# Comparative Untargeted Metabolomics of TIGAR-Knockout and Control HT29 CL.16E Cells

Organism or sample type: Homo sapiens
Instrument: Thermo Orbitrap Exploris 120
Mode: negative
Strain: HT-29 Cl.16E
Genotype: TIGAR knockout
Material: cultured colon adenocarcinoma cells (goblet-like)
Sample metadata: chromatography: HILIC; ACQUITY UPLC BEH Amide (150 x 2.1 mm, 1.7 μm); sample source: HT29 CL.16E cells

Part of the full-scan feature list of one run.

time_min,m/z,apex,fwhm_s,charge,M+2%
4.98,505.1180,1.0e6,3,1,11
4.99,154.9474,2.4e6,4,-,-
4.99,403.5552,2.2e6,2,2,-
4.99,445.1573,1.1e6,2,1,-
4.99,89.0428,6.7e5,13,-,-
5.00,233.0779,1.2e6,2,-,-
5.00,542.0808,7.7e5,3,-,-
5.00,98.9653,6.9e5,2,-,-
5.01,124.0074,8.3e5,1,-,-
5.01,134.8947,6.6e5,1,-,-
5.01,95.9802,1.0e6,5,-,-
5.02,253.0929,2.7e6,2,1,-
5.02,288.1202,7.2e5,3,-,-
5.02,128.0353,1.7e6,2,-,-
5.02,182.0224,1.6e6,4,-,-
5.03,111.0088,6.2e6,2,1,-
5.03,198.0327,1.9e6,3,-,-
5.03,102.0560,2.0e6,1,-,-
5.04,115.0037,3.2e6,1,-,-
5.04,287.0522,1.5e6,6,-,-
5.04,243.0276,1.2e6,3,1,-
5.04,223.0360,5.8e5,6,-,-
5.05,112.9612,1.8e6,5,-,-
5.05,337.0631,1.3e6,4,-,-
5.05,359.0441,5.7e5,2,-,-
5.05,115.0037,3.0e6,2,-,-
5.05,78.9590,1.7e6,1,-,-
5.05,88.0404,1.0e6,2,-,-
5.05,184.0017,1.0e6,5,-,-
5.05,480.1040,5.3e5,2,-,-
5.05,344.0706,5.1e5,2,-,-
5.05,353.0363,5.6e5,5,1,-
5.06,110.9853,8.9e5,1,-,-
5.06,171.0411,6.8e5,3,-,-
5.06,308.0561,5.6e5,4,-,-
5.06,352.0450,2.3e6,3,1,6
5.07,316.0843,8.5e5,4,-,-
5.07,673.2308,7.0e5,5,1,-
5.07,534.0969,6.6e5,3,-,-
5.07,497.0933,6.4e5,3,1,-
5.07,328.0586,4.0e6,3,1,6
5.07,74.0247,6.3e5,3,-,-
5.08,78.9590,4.2e6,4,-,-
5.08,635.1424,1.7e6,2,1,-
5.08,110.9853,1.5e6,1,-,-
5.08,344.0317,9.5e5,3,-,-
5.08,226.9963,7.6e5,3,-,-
5.08,160.0073,5.4e5,4,-,-
5.08,168.0278,3.4e6,5,-,-
5.08,286.0504,2.5e6,6,-,-
5.08,288.0661,2.4e6,2,1,-
5.08,182.0224,1.5e6,4,-,-
5.08,613.1604,1.4e6,2,1,-
5.08,418.0051,1.2e6,2,-,-
5.08,331.0550,1.1e6,4,-,-
5.08,307.0745,1.0e6,3,-,-
5.08,203.0674,7.7e5,2,-,-
5.08,533.1129,5.0e5,3,-,-
5.08,611.1448,4.8e5,4,1,-
5.09,219.0623,1.7e6,2,2,-
5.09,254.0783,1.3e6,4,1,-
5.09,188.9626,8.9e5,4,-,-
5.09,440.1320,7.5e5,2,1,-
5.09,614.1243,7.4e5,2,-,-
5.09,143.0462,6.3e5,3,-,-
5.09,198.0327,2.3e6,21,-,-
5.09,183.9707,8.9e5,5,-,-
5.09,147.0429,6.3e5,3,-,-
5.10,338.0484,1.5e6,3,1,-
5.10,558.0645,1.3e6,2,1,-
5.10,266.9399,1.1e6,4,-,-
5.10,256.0398,1.1e6,2,-,-
5.10,258.0554,9.8e5,3,-,-
5.10,435.1729,8.8e5,2,-,-
5.10,282.0561,6.1e5,2,2,-
5.10,245.9712,5.3e5,4,-,-
5.10,224.0677,3.5e6,3,1,-
5.10,585.1056,2.1e6,2,1,12
5.10,307.0337,9.7e5,2,-,-
5.10,243.0987,1.0e6,2,-,-
5.10,293.0992,8.5e5,2,-,-
5.10,96.9601,6.5e5,4,-,-
5.10,601.0794,5.1e5,3,-,-
5.10,270.0732,5.0e5,6,-,-
5.11,115.0037,1.8e6,1,-,-
5.11,385.0124,5.1e5,3,-,-
5.11,336.0508,3.7e6,2,1,-
5.11,164.9550,2.7e6,13,-,-
5.11,416.0530,1.3e6,4,-,-
5.11,275.0344,1.2e6,3,-,-
5.11,424.0486,9.7e5,5,-,-
5.11,430.0753,5.7e5,2,-,-
5.11,272.8832,4.9e5,2,-,-
5.12,319.0242,2.4e6,3,1,-
5.12,376.1009,2.0e6,2,1,-
5.12,253.0467,1.7e6,5,1,-
5.12,182.0224,1.5e6,3,-,-
5.12,134.0472,1.2e6,10,-,-
5.12,164.0387,8.7e5,7,-,-
5.12,609.1292,6.6e5,6,1,-
5.12,194.9058,1.9e6,2,-,-
5.12,209.0303,1.1e6,2,-,-
5.12,191.0197,5.4e5,4,-,-
5.12,238.8701,5.4e5,3,-,-
5.13,241.0119,2.6e6,2,-,-
5.13,273.0381,1.9e6,2,-,-
5.13,240.8708,7.2e5,2,-,-
5.13,237.8712,5.8e5,2,-,-
5.13,310.8549,5.1e5,1,-,-
5.13,234.8722,5.0e5,2,-,-
5.13,96.9601,3.2e6,2,-,-
5.13,353.0291,3.1e6,2,1,-
5.13,118.0510,2.0e6,5,-,-
5.13,402.0279,1.7e6,2,-,-
5.13,291.0293,1.4e6,2,-,-
5.13,312.8556,8.4e5,2,-,-
5.13,762.0287,4.8e5,5,-,-
5.13,308.8553,4.8e5,1,-,-
5.14,111.0200,4.4e6,1,-,-
5.14,112.9611,2.5e6,7,-,-
5.14,183.9675,1.9e6,27,-,-
5.14,422.0256,1.1e6,4,-,-
5.14,706.0001,1.2e6,4,1,-
5.15,114.0561,4.0e6,2,-,-
5.15,686.0551,6.0e5,3,-,-
5.15,202.0722,1.0e6,3,-,-
5.15,370.0378,6.8e5,4,-,-
5.16,563.0686,4.3e6,3,1,-
5.16,95.9802,1.3e6,9,-,-
5.16,202.0788,4.2e6,4,1,-
5.16,282.0385,2.3e6,3,-,-
5.16,323.0287,1.9e6,3,-,-
5.16,151.5198,1.5e6,3,-,-
5.16,565.1104,1.1e6,4,-,-
5.16,402.9943,7.6e5,3,-,-
5.16,382.0555,6.2e5,2,-,-
5.16,607.1035,5.4e5,4,-,-
5.17,644.0302,2.3e6,4,1,10
5.17,225.0517,8.5e5,6,-,-
5.17,617.0588,8.1e5,3,-,-
5.17,281.5502,1.4e6,4,-,-
5.17,203.0866,1.3e6,4,-,-
5.18,114.9582,8.3e5,170,-,-
5.18,317.0990,8.1e5,3,-,-
5.18,636.0437,5.1e5,2,-,-
5.19,114.0561,2.9e6,11,-,-
5.19,306.0403,1.4e6,9,-,-
5.19,310.8549,6.4e5,2,-,-
5.19,174.9374,6.2e5,1,-,-
5.19,203.0674,5.9e5,2,-,-
5.19,144.9674,5.2e5,5,-,-
5.19,194.9058,3.0e6,1,-,-
5.19,402.0278,1.6e6,2,-,-
5.19,312.8556,1.3e6,2,-,-
5.19,74.0247,1.3e6,6,-,-
5.19,240.8708,8.7e5,2,-,-
5.19,306.8569,8.4e5,2,-,-
5.19,326.0665,8.1e5,2,-,-
5.19,309.8560,7.5e5,2,-,-
5.19,496.0736,5.5e5,2,-,-
5.19,314.8577,5.2e5,2,-,-
5.19,308.8553,4.8e5,2,-,-
5.19,95.9802,1.1e6,16,-,-
5.19,116.9286,9.0e5,5,-,-
5.19,291.0835,8.8e5,1,-,-
5.19,226.9963,6.8e5,3,-,-
5.19,288.9497,5.1e5,4,-,-
5.19,238.8701,4.9e5,3,-,-
5.19,77.9696,4.8e5,32,-,-
5.19,209.0303,4.8e5,3,-,-
5.20,164.9550,2.5e6,9,-,-
5.20,272.0541,7.5e5,3,-,-
5.20,561.1082,1.0e6,2,-,-
5.20,172.9579,1.0e6,7,-,-
5.20,406.0922,6.9e5,2,1,-
5.20,609.1292,6.4e5,3,-,-
5.21,564.1076,5.1e6,5,-,-
5.21,118.0510,2.4e6,3,-,-
5.21,394.0558,2.3e6,4,1,5
5.21,552.1076,2.1e6,4,1,10
5.21,508.1178,1.2e6,4,1,9
5.21,154.9474,1.1e6,7,-,-
5.21,133.0143,5.3e6,2,1,-
5.21,585.1056,8.6e5,3,1,-
5.21,333.0594,6.5e5,3,-,-
5.21,272.8832,5.3e5,6,-,-
5.22,115.0037,2.5e6,5,-,-
5.22,281.0582,1.5e6,4,2,-
5.22,224.0677,1.2e6,4,1,-
5.22,226.0834,8.6e5,5,1,-
5.22,260.0711,7.5e5,4,-,-
5.22,346.0552,1.7e6,3,1,-
5.22,182.9671,9.7e5,1,-,-
5.23,274.1045,1.6e6,3,1,-
5.23,160.0615,8.1e5,3,-,-
5.23,252.0627,5.8e5,5,-,-
5.23,133.0143,4.6e6,3,-,-
5.23,88.0404,3.9e6,3,-,-
5.23,96.9696,2.7e6,1,-,-
5.23,286.0504,1.8e6,5,-,-
5.23,287.0493,9.7e5,2,-,-
5.23,229.0830,7.4e5,2,-,-
5.23,71.0138,6.0e5,6,-,-
5.23,562.0920,5.4e5,6,1,-
5.24,154.0122,8.9e5,4,-,-
5.24,336.0508,7.5e5,5,-,-
5.24,254.0783,5.6e5,4,-,-
5.24,114.0197,5.1e5,4,-,-
5.24,272.0889,5.1e6,4,1,-
5.24,535.0373,2.5e6,2,1,-
5.24,586.0594,1.5e6,4,1,-
5.24,302.0453,7.8e5,6,1,21
5.24,459.0588,7.1e5,2,-,-
5.24,296.0559,6.2e5,3,-,-
5.24,153.9911,1.3e6,3,-,-
5.24,259.0225,7.8e5,3,-,-
5.24,231.9684,6.4e5,2,-,-
5.25,473.0814,5.6e5,2,-,-
5.25,324.9455,2.4e6,2,-,-
5.25,112.9611,2.0e6,4,-,-
5.25,588.1054,8.6e5,3,1,-
5.25,198.0173,8.2e5,2,-,-
5.26,78.9590,4.6e6,3,-,-
5.26,246.9681,3.4e6,2,-,-
5.26,174.9469,2.7e6,3,-,-
5.26,309.0399,8.9e5,3,-,-
5.26,481.0961,6.3e5,2,-,-
5.26,384.9117,5.1e5,2,-,-
5.26,338.9882,3.8e6,2,1,-
5.26,491.0853,2.3e6,2,1,-
5.26,268.9161,1.8e6,2,-,-
5.26,398.9551,1.7e6,2,1,-
5.26,352.0450,9.6e5,3,-,-
5.26,736.1214,7.2e5,2,1,-
5.26,534.0257,6.8e5,2,-,-
5.26,191.0198,6.4e5,6,-,-
5.27,282.5580,5.0e6,5,2,-
5.27,228.9575,3.0e6,3,-,-
5.27,112.9611,2.0e6,4,-,-
5.27,380.9445,1.5e6,2,-,-
5.27,343.0687,1.3e6,2,1,-
5.27,341.0038,1.2e6,2,-,-
5.27,476.0744,1.1e6,1,-,-
5.27,603.0748,1.0e6,6,-,-
5.27,338.0487,9.1e5,8,1,19
5.27,400.9707,6.0e5,2,-,-
5.27,493.1010,5.5e5,1,-,-
5.27,258.0385,4.3e6,2,1,-
5.27,98.9559,2.1e6,1,-,-
5.27,227.0674,1.7e6,5,1,-
5.27,297.0035,1.6e6,2,-,-
5.27,260.0412,1.6e6,2,-,-
5.27,268.0133,6.9e5,2,-,-
5.27,357.1033,6.1e5,2,-,-
5.27,212.9626,6.0e5,2,-,-
5.27,346.8927,5.9e5,2,-,-
5.27,270.9317,5.3e5,2,-,-
5.28,133.0143,3.2e6,4,-,-
5.28,409.0654,1.2e6,3,1,-
5.28,441.0366,7.1e5,2,-,-
5.28,661.0910,5.9e5,4,-,-
5.28,266.9582,3.6e6,2,-,-
5.28,326.9250,1.7e6,2,-,-
5.28,189.0517,1.0e6,3,-,-
5.28,268.9738,9.2e5,2,-,-
5.28,308.9144,6.4e5,2,-,-
5.28,433.0951,6.2e5,4,-,-
5.28,455.0709,5.5e5,2,-,-
5.28,460.0947,5.2e5,3,-,-
5.28,388.0550,5.5e6,2,1,-
5.28,164.9549,2.4e6,1,-,-
5.28,97.9594,1.0e6,2,-,-
5.28,135.9451,7.2e5,6,-,-
5.29,322.0446,1.8e6,2,1,-
5.29,330.8922,8.9e5,2,1,-
5.29,421.0501,6.0e5,3,-,-
5.29,733.0893,5.7e5,2,1,-
5.29,711.1073,3.2e6,2,1,6
5.29,289.0678,2.3e6,2,1,-
5.29,290.0882,1.0e6,2,-,-
5.29,319.0162,5.0e5,4,-,-
5.30,271.0572,3.9e6,2,1,-
5.30,156.9268,1.8e6,4,-,-
5.30,212.9806,1.5e6,2,-,-
5.30,621.0851,1.4e6,5,1,-
5.30,253.9143,1.3e6,3,1,-
5.30,254.9112,1.0e6,3,-,-
5.30,136.9645,8.6e5,2,-,-
5.30,664.0906,4.4e6,4,1,12
5.30,175.9370,1.5e6,4,-,-
5.31,97.9594,1.3e6,1,-,-
5.31,118.9421,7.3e5,4,-,-
5.31,79.9573,6.1e5,1,-,-
5.32,196.9233,3.8e6,3,-,-
5.32,216.9094,2.7e6,3,-,-
5.32,236.8837,1.2e6,2,-,-
5.32,196.9316,7.8e5,3,-,-
5.32,259.8394,5.7e5,2,-,-
5.32,451.0443,2.5e6,2,1,9
5.32,98.9643,1.4e6,2,-,-
5.32,176.9334,1.1e6,4,-,-
5.32,176.9169,7.6e5,3,-,-
5.32,195.9269,7.3e5,3,-,-
5.33,475.0808,5.6e6,2,1,8
5.33,663.0861,6.0e5,2,-,-
5.33,530.9608,5.6e5,1,-,-
5.33,311.0288,5.3e5,3,-,-
5.33,326.9793,4.3e6,2,1,-
5.33,130.0509,2.0e6,1,-,-
5.33,112.9611,1.8e6,2,-,-
5.33,420.9955,1.8e6,2,1,-
5.33,488.9887,1.4e6,1,-,-
5.33,663.0153,1.2e6,2,1,-
5.33,138.9801,1.0e6,2,-,-
5.33,684.9971,8.7e5,2,-,-
5.33,432.9933,7.2e5,2,-,-
5.34,470.9782,3.2e6,1,1,8
5.34,323.0286,2.5e6,3,1,-
5.34,259.0130,5.4e5,2,-,-
5.34,879.0992,4.0e6,2,1,8
5.34,111.0200,2.0e6,2,-,-
5.34,522.0420,1.4e6,2,1,-
5.34,314.0416,1.0e6,3,-,-
5.34,85.0295,8.7e5,4,-,-
5.34,603.0042,6.3e5,2,-,-
5.34,241.0119,4.9e5,2,-,-
5.35,282.0203,5.2e6,2,2,-
5.35,113.0357,4.0e6,2,-,-
5.35,691.1651,1.7e6,2,1,-
5.35,453.0202,1.7e6,2,1,-
5.35,335.0263,1.4e6,3,-,-
5.35,667.1287,8.4e5,2,-,-
5.35,643.0252,6.0e5,2,-,-
5.35,129.0194,5.7e5,3,-,-
5.35,490.9465,5.5e5,2,-,-
5.35,240.9755,4.9e5,2,-,-
5.35,78.9590,4.9e6,1,-,-
5.35,412.9691,3.4e6,2,1,4
5.35,587.0297,2.9e6,3,1,6
5.35,453.0313,2.8e6,2,1,-
5.35,687.0624,2.3e6,2,1,-
5.35,543.0632,1.5e6,2,1,-
5.35,880.1742,9.0e5,2,1,-
5.35,635.1392,8.7e5,2,1,-
5.35,304.0370,7.7e5,3,-,-
5.35,467.0794,6.7e5,2,-,-
5.35,901.0813,6.2e5,2,1,-
5.35,157.0142,6.0e5,2,-,-
5.35,637.0799,5.9e5,2,-,-
5.35,203.0821,5.4e5,5,-,-
5.35,143.0462,5.1e5,3,-,-
5.36,483.0421,6.0e6,2,1,-
5.36,114.0197,2.2e6,2,-,-
5.36,128.0353,1.1e6,11,-,-
5.36,512.9982,1.0e6,2,-,-
5.36,543.0090,8.7e5,2,1,-
5.36,175.0248,6.9e5,2,-,-
5.36,649.0777,5.7e5,2,-,-
5.36,535.0374,5.3e5,2,-,-
5.36,755.0745,3.2e6,2,1,7
5.36,228.9575,2.7e6,2,-,-
5.36,164.9550,2.5e6,6,-,-
5.36,377.0331,1.9e6,2,2,-
5.36,138.9801,1.7e6,3,-,-
5.36,618.1123,7.6e5,2,-,-
5.36,259.0572,7.1e5,3,-,-
5.36,338.9882,7.1e5,2,-,-
5.37,113.0357,4.9e6,4,-,-
5.37,133.0143,3.5e6,3,-,-
5.37,246.9681,3.4e6,2,-,-
5.37,229.0119,2.1e6,4,1,-
5.37,608.0973,1.3e6,2,1,-
5.37,194.9058,1.2e6,3,-,-
5.37,302.0453,1.1e6,5,-,-
5.37,468.9985,1.1e6,2,-,-
5.37,150.9802,1.0e6,2,-,-
5.37,606.0743,9.9e5,1,-,-
5.37,324.9455,9.1e5,2,-,-
5.37,146.0459,9.1e5,1,-,-
5.37,337.0350,6.5e5,3,-,-
5.37,174.9469,6.3e5,2,-,-
5.37,153.0282,5.7e5,2,-,-
5.37,474.0585,8.1e5,2,-,-
5.37,95.0251,7.0e5,5,-,-
5.37,268.9160,6.2e5,2,-,-
5.37,798.0656,6.0e5,1,-,-
5.37,614.1003,5.9e5,2,-,-
5.37,211.0014,5.6e5,3,-,-
5.37,216.9575,5.6e5,3,-,-
5.37,114.0197,2.3e6,3,1,-
5.38,300.0490,3.8e6,2,1,-
5.38,343.0906,2.6e6,2,1,-
5.38,524.0800,1.9e6,2,1,-
5.38,101.0244,8.3e5,4,-,-
5.38,776.0835,5.1e5,2,-,-
5.38,132.0302,4.5e6,3,1,-
5.38,192.0179,3.2e6,1,-,-
5.38,320.0559,1.6e6,14,-,-
5.39,112.9611,1.7e6,2,-,-
5.39,777.1589,6.0e5,5,-,-
